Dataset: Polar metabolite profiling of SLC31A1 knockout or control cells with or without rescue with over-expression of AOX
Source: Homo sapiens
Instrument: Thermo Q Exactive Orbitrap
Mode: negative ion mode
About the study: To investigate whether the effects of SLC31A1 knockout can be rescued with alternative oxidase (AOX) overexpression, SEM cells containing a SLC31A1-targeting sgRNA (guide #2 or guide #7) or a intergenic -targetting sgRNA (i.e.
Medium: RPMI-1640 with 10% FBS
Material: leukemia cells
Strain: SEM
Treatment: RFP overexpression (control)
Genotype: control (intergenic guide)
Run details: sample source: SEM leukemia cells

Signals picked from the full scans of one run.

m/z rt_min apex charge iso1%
395.063 11.25 1.1e5 - -
541.085 11.25 1.1e5 1 32
404.029 11.25 1.0e5 - -
159.030 11.25 9.9e4 - -
168.981 11.25 8.4e4 - -
422.038 11.25 7.8e4 - -
295.031 11.25 6.9e4 - -
139.994 11.25 6.8e4 - -
447.080 11.25 6.4e4 - -
477.070 11.27 1.7e5 1 34
395.027 11.27 1.5e5 - -
285.026 11.28 8.1e5 1 11
483.044 11.28 4.8e5 1 18
426.070 11.28 3.7e5 - -
126.020 11.28 1.2e5 - -
179.020 11.28 9.7e4 - -
166.055 11.28 9.6e4 - -
143.035 11.28 8.3e4 - -
170.995 11.28 7.5e4 - -
482.047 11.30 9.9e4 - -
257.030 11.30 9.3e4 - -
424.043 11.30 7.9e5 - -
305.052 11.30 5.3e5 - -
193.036 11.30 4.2e5 - -
108.004 11.30 3.6e5 - -
379.089 11.30 3.2e5 - -
291.053 11.30 2.6e5 - -
441.069 11.30 2.2e5 1 18
237.025 11.30 1.2e5 - -
439.054 11.30 1.1e5 - -
185.987 11.30 9.3e4 - -
440.999 11.30 8.7e4 - -
187.098 11.30 8.7e4 - -
112.004 11.30 8.7e4 - -
497.060 11.30 8.5e4 - -
135.056 11.30 8.0e4 - -
114.056 11.30 8.0e4 - -
158.010 11.30 7.2e4 - -
170.010 11.30 7.0e4 - -
159.066 11.30 6.9e4 - -
344.035 11.30 6.8e4 - -
419.047 11.30 6.7e4 - -
100.988 11.33 6.1e5 - -
439.034 11.33 2.4e5 - -
744.088 11.33 1.4e5 - -
241.036 11.33 1.3e5 - -
336.026 11.33 9.5e4 - -
185.082 11.33 9.2e4 - -
140.981 11.33 8.5e4 - -
139.004 11.33 7.3e4 - -
493.084 11.33 7.0e4 - -
337.022 11.35 3.3e5 1 15
99.009 11.35 1.0e6 - -
426.042 11.35 3.2e5 - -
371.539 11.35 1.1e5 2 27
177.041 11.35 7.5e4 - -
643.120 11.35 7.5e4 - -
404.016 11.35 6.9e4 - -
499.055 11.35 6.6e4 - -
353.072 11.35 6.5e4 - -
381.049 11.38 1.1e6 1 13
87.009 11.38 1.0e6 - -
426.059 11.38 7.3e5 - -
485.060 11.38 3.5e5 1 19
380.052 11.38 2.9e5 - -
88.985 11.38 2.1e5 - -
417.052 11.38 1.5e5 - -
137.024 11.38 1.5e5 - -
189.021 11.38 1.0e5 - -
425.073 11.38 9.7e4 - -
353.054 11.38 8.9e4 - -
484.064 11.38 8.0e4 - -
168.984 11.38 7.1e4 - -
419.068 11.38 7.0e4 - -
409.100 11.40 1.4e6 1 20
441.050 11.41 5.5e5 1 13
88.991 11.41 2.6e5 - -
254.991 11.41 1.3e5 - -
185.112 11.41 9.5e4 - -
250.950 11.41 9.5e4 - -
481.064 11.41 7.9e4 - -
457.024 11.41 7.8e4 - -
262.025 11.41 7.6e4 - -
466.090 11.41 7.2e4 - -
247.007 11.41 6.7e4 - -
304.996 11.43 7.4e5 - -
263.022 11.43 3.0e5 - -
301.021 11.43 2.7e5 - -
304.000 11.43 2.0e5 - -
443.014 11.43 2.0e5 - -
467.085 11.43 1.8e5 - -
365.018 11.43 1.8e5 - -
393.069 11.43 1.8e5 - -
165.097 11.43 1.0e5 - -
164.984 11.43 1.0e5 - -
651.078 11.43 9.9e4 - -
154.948 11.43 9.3e4 - -
173.026 11.43 9.0e4 - -
134.047 11.43 8.6e4 - -
107.991 11.43 8.5e4 - -
